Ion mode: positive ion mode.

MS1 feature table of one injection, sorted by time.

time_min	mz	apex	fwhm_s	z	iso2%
14.13	335.146	2.0e1	5	-	-
14.13	284.905	1.7e1	4	-	-
14.14	622.629	1.9e1	3	-	-
14.14	751.499	1.5e1	5	-	-
14.14	480.441	1.4e1	5	-	-
14.15	618.573	1.3e1	5	-	-
14.16	141.982	5.1e1	5	-	-
14.16	186.979	3.9e1	13	-	-
14.16	279.227	3.9e1	6	-	-
14.16	490.431	2.1e1	5	-	-
14.17	534.493	1.6e1	3	-	-
14.17	536.505	1.5e1	6	-	-
14.17	623.614	1.1e1	3	-	-
14.18	101.506	1.5e1	8	-	-
14.19	141.954	2.7e1	7	-	-
14.19	492.436	2.1e1	3	-	-
14.19	594.584	1.8e1	5	-	-
14.19	560.520	1.4e1	5	-	-
14.19	256.903	1.3e1	3	-	-
14.20	733.429	1.9e1	6	-	-
14.21	145.954	3.0e1	8	-	-
14.21	634.612	1.8e1	4	-	-
14.21	313.903	1.3e1	7	-	-
14.21	223.983	4.0e1	5	-	-
14.21	165.988	2.1e1	7	-	-
14.21	286.908	1.6e1	8	-	-
14.21	476.426	1.4e1	3	-	-
14.21	470.466	1.2e1	8	-	-
14.21	595.586	1.2e1	5	-	-
14.22	522.495	1.5e1	4	-	-
14.23	100.010	2.2e1	31	-	-
14.23	632.605	1.8e1	6	-	-
14.23	504.439	1.5e1	3	-	-
14.23	117.958	1.2e1	4	-	-
14.23	224.987	1.2e1	5	-	-
14.25	466.432	2.4e1	4	-	-
14.25	117.962	1.6e1	3	-	-
14.26	112.519	3.4e1	6	-	-
14.26	443.320	2.9e1	5	-	-
14.27	508.473	2.6e1	5	-	-
14.27	564.541	2.0e1	9	-	-
14.27	138.976	1.6e1	4	-	-
14.28	157.087	1.6e1	4	-	-
14.29	531.389	3.5e1	3	-	-
14.29	566.551	2.1e1	4	-	-
14.29	576.545	1.6e1	5	-	-
14.29	530.468	1.2e1	5	-	-
14.30	241.886	3.0e1	4	-	-
14.30	464.417	1.8e1	7	-	-
14.31	243.886	5.3e1	6	-	-
14.31	604.586	1.8e1	5	-	-
14.31	551.531	1.5e1	4	-	-
14.31	313.905	1.3e1	5	-	-
14.32	520.474	2.3e1	10	-	-
14.32	480.453	2.2e1	7	-	-
14.32	599.387	1.1e1	3	-	-
14.32	142.989	3.0e1	30	-	-
14.32	454.429	2.0e1	9	-	-
14.32	154.963	1.8e1	3	-	-
14.33	145.958	3.2e1	7	-	-
14.33	110.018	2.9e1	16	-	-
14.33	531.381	2.5e1	3	-	-
14.33	568.583	1.9e1	4	-	-
14.34	538.521	2.0e1	13	-	-
14.34	101.504	1.3e1	7	-	-
14.34	565.538	1.3e1	5	-	-
14.34	628.557	1.3e1	3	-	-
14.34	518.458	1.2e1	4	-	-
14.36	606.584	1.6e1	8	-	-
14.36	630.579	1.3e1	4	-	-
14.38	143.957	7.7e1	15	-	-
14.38	223.984	4.1e1	5	-	-
14.38	478.434	2.0e1	8	-	-
14.38	422.368	1.4e1	8	-	-
14.38	399.307	3.5e1	14	-	-
14.38	487.349	3.4e1	4	-	-
14.38	506.470	2.3e1	3	-	-
14.39	454.439	2.2e1	5	-	-
14.39	468.446	2.1e1	4	-	-
14.39	440.408	1.8e1	3	-	-
14.39	518.465	1.7e1	3	-	-
14.40	112.515	4.4e1	24	-	-
14.40	590.563	1.8e1	4	-	-
14.40	602.546	1.6e1	4	-	-
14.40	560.496	1.5e1	3	-	-
14.40	624.627	1.2e1	6	-	-
14.41	443.332	3.7e1	8	-	-
14.41	101.070	3.3e1	62	-	-
14.41	452.406	2.3e1	14	-	-
14.41	114.015	1.3e1	8	-	-
14.42	141.978	5.6e1	6	-	-
14.42	534.492	1.8e1	10	1	-
14.43	520.486	2.9e1	5	-	-
14.43	574.519	1.6e1	7	-	-
14.43	117.962	1.3e1	5	-	-
14.44	618.575	2.2e1	11	-	-
14.44	594.585	2.2e1	5	-	-
14.44	140.954	1.5e1	4	-	-
14.44	498.495	1.5e1	4	-	-
14.44	286.903	1.4e1	3	-	-
14.45	145.952	3.3e1	13	-	-
14.45	566.553	2.4e1	5	-	-
14.45	508.478	2.3e1	6	1	-
14.45	183.959	1.7e1	5	-	-
14.45	512.508	1.6e1	5	-	-
14.45	157.081	1.3e1	9	-	-
14.45	128.950	1.2e1	4	-	-
14.45	100.954	1.1e1	7	-	-
14.46	480.453	2.8e1	4	-	-
14.46	610.628	2.2e1	4	-	-
14.46	582.573	1.9e1	4	-	-
14.46	490.431	1.8e1	8	-	-
14.46	101.010	1.1e1	8	-	-
14.47	137.961	1.7e1	6	-	-
14.47	507.465	1.5e1	6	-	-
14.47	113.965	1.3e1	9	-	-
14.47	586.514	1.1e1	5	-	-
14.48	620.600	2.0e1	9	-	-
14.48	464.422	1.9e1	4	-	-
14.49	241.882	2.7e1	5	-	-
14.49	101.508	1.5e1	8	-	-
14.49	452.419	1.4e1	3	-	-
14.49	456.443	1.3e1	6	-	-
14.49	508.489	2.4e1	6	-	-
14.49	622.603	2.3e1	4	-	-
14.49	678.689	1.6e1	4	-	-
14.49	596.611	1.6e1	4	-	-
14.50	646.621	1.7e1	4	-	-
14.51	540.531	2.3e1	6	-	-
14.51	526.540	1.7e1	5	-	-
14.51	621.597	1.5e1	4	-	-
14.52	100.010	2.6e1	14	-	-
14.53	533.469	1.4e1	4	-	-
14.53	561.512	1.3e1	4	-	-
14.53	565.547	1.2e1	4	-	-
14.53	638.650	1.1e1	5	-	-
14.54	115.964	2.9e1	22	-	-
14.54	532.475	2.7e1	5	-	-
14.54	158.961	1.6e1	7	-	-
14.54	492.449	3.4e1	9	-	-
14.54	101.071	3.1e1	5	-	-
14.54	580.565	2.8e1	5	-	-
14.54	490.419	1.6e1	10	-	-
14.54	619.582	1.4e1	7	-	-
14.55	311.250	2.8e1	3	-	-
14.55	550.521	2.6e1	5	-	-
14.56	186.979	4.2e1	14	-	-
14.56	622.613	2.9e1	6	-	-
14.56	110.019	2.0e1	15	-	-
14.57	111.521	4.8e1	5	-	-
14.57	494.468	3.9e1	10	-	-
14.57	521.476	1.8e1	4	-	-
14.57	593.580	1.5e1	9	-	-
14.58	453.781	3.7e1	4	-	-
14.58	480.446	3.6e1	9	-	-
14.58	494.801	1.5e1	3	-	-
14.59	524.511	2.4e1	11	-	-
14.60	534.502	2.7e1	4	-	-
14.60	596.608	1.5e1	4	-	-
14.60	676.652	1.4e1	5	-	-
14.60	564.555	1.9e1	6	-	-
14.60	509.473	1.5e1	4	-	-
14.60	572.528	1.4e1	5	-	-
14.61	548.510	2.8e1	6	-	-
14.61	540.549	2.4e1	7	-	-
14.61	650.659	1.7e1	4	-	-
14.61	660.629	1.7e1	14	-	-
14.61	519.477	1.6e1	4	-	-
14.61	605.589	1.2e1	8	-	-
14.62	505.243	7.4e1	6	-	-
14.62	143.961	7.1e1	8	-	-
14.63	508.478	3.4e1	5	-	-
14.63	484.471	2.2e1	4	-	-
14.63	602.561	2.0e1	10	-	-
14.63	558.495	1.4e1	5	-	-
14.63	502.420	1.3e1	3	-	-
14.63	527.217	1.2e1	4	-	-
14.64	594.588	3.8e1	9	1	-
14.64	186.982	3.8e1	4	-	-
14.64	506.472	3.6e1	5	-	-
14.64	582.589	1.6e1	4	-	-
14.64	607.590	1.2e1	5	-	-
14.65	596.598	1.6e1	3	-	-
14.65	510.487	2.6e1	3	-	-
14.65	512.515	2.0e1	6	-	-
14.65	165.990	1.6e1	7	-	-
14.65	537.507	1.3e1	13	-	-
14.66	520.476	3.8e1	12	-	-
14.66	563.530	1.3e1	9	-	-
14.67	638.307	1.9e1	5	-	-
14.67	619.607	1.6e1	3	-	-
14.67	443.319	1.3e1	6	-	-
14.67	591.555	1.2e1	5	-	-
14.68	536.505	3.0e1	13	-	-
14.68	138.971	2.4e1	5	-	-
14.68	156.987	1.3e1	8	-	-
14.68	244.883	1.3e1	4	-	-
14.68	635.608	1.2e1	4	-	-
14.68	271.097	1.2e1	4	-	-
14.69	141.983	4.0e1	4	-	-
14.69	661.632	1.1e1	5	-	-
14.70	637.301	5.5e1	3	-	-
14.70	592.567	4.0e1	13	-	-
14.70	510.501	3.3e1	4	-	-
14.70	634.618	2.6e1	6	-	-
14.70	241.885	1.7e1	4	-	-
14.71	245.879	2.7e1	4	-	-
14.71	659.271	2.3e1	2	-	-
14.71	638.647	1.6e1	5	-	-
14.71	652.669	1.6e1	5	-	-
14.71	243.882	6.1e1	25	-	-
14.71	245.884	2.8e1	6	-	-
14.71	620.601	2.5e1	5	-	-
14.71	481.454	2.0e1	9	-	-
14.71	586.536	1.9e1	4	-	-
14.71	605.560	1.7e1	5	-	-
14.72	548.503	3.2e1	4	-	-
14.72	466.433	2.7e1	15	-	-
14.72	144.980	2.3e1	7	-	-
14.72	579.551	1.9e1	4	-	-
14.72	673.630	1.5e1	4	-	-
14.72	667.674	1.3e1	6	-	-
14.73	494.457	4.6e1	11	-	-
14.73	588.535	2.7e1	6	1	-
14.73	478.430	2.3e1	2	-	-
14.73	644.599	2.0e1	5	-	-
14.73	558.502	1.9e1	4	-	-
14.73	678.681	1.6e1	6	-	-
14.73	533.480	1.6e1	8	-	-
14.73	625.636	1.3e1	10	-	-
14.74	182.964	5.5e1	4	-	-
14.74	546.492	2.9e1	4	-	-
14.74	284.910	2.8e1	19	-	-
14.74	504.453	2.7e1	3	1	-
14.74	518.466	2.7e1	6	-	-
14.74	470.467	1.7e1	5	-	-
14.74	165.983	1.5e1	4	-	-
14.74	355.277	1.3e1	4	-	-
14.76	182.959	7.5e1	14	-	-
14.76	578.549	3.7e1	3	-	-
14.76	567.563	2.1e1	11	-	-
14.76	456.443	1.5e1	3	-	-
14.76	137.962	1.3e1	4	-	-
14.76	270.092	2.8e1	3	-	-
14.76	271.085	1.6e1	4	-	-
14.76	666.670	1.5e1	4	-	-
14.76	178.983	1.3e1	3	-	-
14.77	534.483	3.7e1	6	-	-
14.77	593.579	2.8e1	4	-	-
14.77	658.621	2.5e1	7	-	-
14.77	581.558	2.1e1	5	-	-
14.77	553.547	1.7e1	7	-	-
14.77	659.603	1.3e1	3	-	-
14.78	539.183	5.1e1	8	-	-
14.78	480.450	4.3e1	24	-	-
14.78	562.524	3.5e1	5	-	-
14.78	606.581	2.9e1	7	-	-
14.78	616.572	2.4e1	5	-	-
14.78	541.187	2.2e1	8	-	-
14.78	456.455	1.6e1	5	-	-
14.79	540.545	3.5e1	6	-	-
14.80	508.485	5.0e1	9	-	-
14.80	522.494	5.0e1	7	-	-
14.80	496.473	4.6e1	13	-	-
14.80	528.555	1.2e1	5	-	-
14.81	590.556	3.9e1	11	-	-
14.81	572.498	1.7e1	5	-	-
14.81	731.414	1.4e1	6	-	-
14.81	637.644	1.2e1	4	-	-
14.82	311.254	4.2e1	24	-	-
14.82	614.546	2.0e1	5	-	-
14.82	540.176	1.6e1	2	-	-
14.82	639.115	1.4e1	4	-	-
14.82	462.397	1.1e1	5	-	-
14.82	606.592	3.5e1	3	-	-
14.82	674.637	2.1e1	7	-	-
14.82	621.603	2.0e1	10	-	-
14.83	223.988	5.1e1	29	-	-
14.83	568.565	3.9e1	19	1	-
14.83	270.097	3.1e1	3	-	-
14.83	544.475	2.9e1	4	-	-
14.83	664.659	2.0e1	10	-	-
14.83	516.457	1.9e1	6	-	-
14.83	271.091	1.7e1	4	-	-
14.83	476.415	1.5e1	6	-	-
14.84	592.573	4.4e1	5	-	-
14.84	636.621	2.5e1	8	-	-
14.84	586.524	2.5e1	6	-	-
14.84	607.591	2.3e1	5	-	-
14.84	688.672	2.1e1	8	-	-
14.84	138.976	1.8e1	7	-	-
14.84	528.528	1.7e1	12	-	-
14.84	583.589	1.6e1	8	-	-
14.85	522.501	6.0e1	4	-	-
14.85	618.580	3.4e1	8	1	-
14.85	630.571	2.5e1	7	-	-
14.85	483.472	2.0e1	5	-	-
14.85	464.423	1.4e1	5	-	-
14.86	145.955	4.4e1	11	-	-
14.86	622.618	3.9e1	7	-	-
14.86	648.626	2.9e1	3	-	-
14.86	511.494	1.4e1	7	-	-
14.87	564.538	4.9e1	11	-	-
14.87	468.445	4.2e1	12	-	-
14.87	512.501	3.4e1	5	-	-
14.87	559.498	1.6e1	5	-	-
14.87	554.548	3.2e1	4	-	-
14.87	478.433	2.5e1	9	-	-
14.87	452.414	2.2e1	12	-	-
14.87	635.612	1.9e1	3	-	-
14.87	454.435	1.8e1	5	-	-
14.87	670.618	1.6e1	4	1	-
14.88	508.478	5.4e1	4	-	-
14.88	552.545	3.9e1	9	-	-
14.88	662.651	3.6e1	10	-	-
14.88	507.476	1.9e1	4	-	-
14.88	113.517	1.1e1	4	-	-
14.89	541.184	2.7e1	4	-	-
14.89	549.516	2.6e1	3	-	-
14.89	650.653	2.3e1	8	-	-
14.89	633.593	2.2e1	4	-	-
14.89	486.488	1.1e1	6	-	-
14.90	141.979	5.9e1	4	-	-
14.90	578.562	4.6e1	6	-	-
14.90	606.583	4.1e1	6	-	-
14.90	532.484	3.4e1	6	-	-
14.90	604.569	3.2e1	4	-	-
14.90	144.977	2.7e1	6	-	-
14.90	521.495	2.4e1	7	-	-
14.91	580.562	3.7e1	5	-	-
14.91	527.230	2.8e1	10	-	-
14.91	470.473	2.8e1	4	-	-
14.91	610.629	2.4e1	6	-	-
14.91	483.465	2.0e1	5	-	-
14.91	598.497	1.6e1	5	-	-
14.92	594.585	4.5e1	7	-	-
14.92	622.626	3.8e1	4	-	-
14.92	616.567	3.2e1	6	-	-
14.92	658.610	2.7e1	7	-	-
14.92	603.559	1.8e1	4	-	-
14.92	716.691	1.8e1	5	-	-
14.92	442.434	1.5e1	5	-	-
14.92	137.968	1.4e1	3	-	-
14.92	580.575	5.0e1	4	-	-
14.92	506.470	4.9e1	7	-	-
14.92	552.536	4.2e1	7	-	-
14.92	576.541	4.1e1	17	-	-
14.92	504.450	3.6e1	4	-	-
14.92	676.652	3.0e1	4	-	-
14.92	567.550	2.9e1	10	-	-
14.92	561.524	1.9e1	7	-	-
14.92	469.452	1.8e1	7	-	-
14.92	617.555	1.7e1	5	-	-
14.93	311.247	3.7e1	5	-	-
14.93	579.560	2.6e1	3	-	-
14.93	528.540	2.5e1	10	-	-
14.94	534.490	5.1e1	9	-	-
14.94	539.178	4.7e1	6	-	-
14.94	546.492	4.7e1	10	1	-
14.94	609.621	2.8e1	5	-	-
14.94	678.656	2.5e1	4	-	-
14.95	588.535	3.2e1	8	-	-
14.95	551.531	3.1e1	6	-	-
14.95	621.595	2.4e1	5	-	-
14.95	527.509	1.6e1	10	-	-
14.95	464.414	1.5e1	5	-	-
14.96	522.493	6.6e1	10	-	-
14.96	526.521	4.3e1	4	-	-
14.96	137.964	2.0e1	5	-	-
14.96	413.268	1.7e1	6	-	-
14.96	481.447	1.6e1	3	-	-
14.96	612.629	1.6e1	6	-	-
14.96	483.257	1.4e1	9	-	-
14.97	508.483	6.0e1	6	-	-
14.97	494.463	5.6e1	9	-	-
14.97	618.579	4.3e1	5	-	-
14.97	523.481	2.7e1	3	-	-
14.97	619.597	2.2e1	3	-	-
14.97	499.503	2.0e1	5	-	-
14.97	493.460	1.7e1	5	-	-
14.97	442.423	1.2e1	2	-	-
14.98	564.546	5.6e1	8	-	-
14.98	568.572	4.6e1	5	-	-
14.98	594.574	4.5e1	4	-	-
14.98	620.587	4.3e1	5	-	-
14.98	245.884	3.6e1	4	-	-
14.98	582.586	3.5e1	3	-	-
14.98	537.520	3.1e1	5	-	-
14.98	466.432	2.9e1	4	-	-
14.98	476.411	1.6e1	7	-	-
14.98	100.955	1.5e1	3	-	-
14.98	606.594	6.1e1	4	-	-
14.98	520.478	6.0e1	4	-	-
14.98	186.978	5.8e1	9	-	-
14.98	532.473	4.1e1	8	-	-
14.98	572.505	2.8e1	4	-	-
14.98	535.504	2.2e1	4	-	-
14.98	183.963	2.1e1	6	-	-
14.98	114.013	1.8e1	10	-	-
14.98	156.991	1.7e1	8	-	-
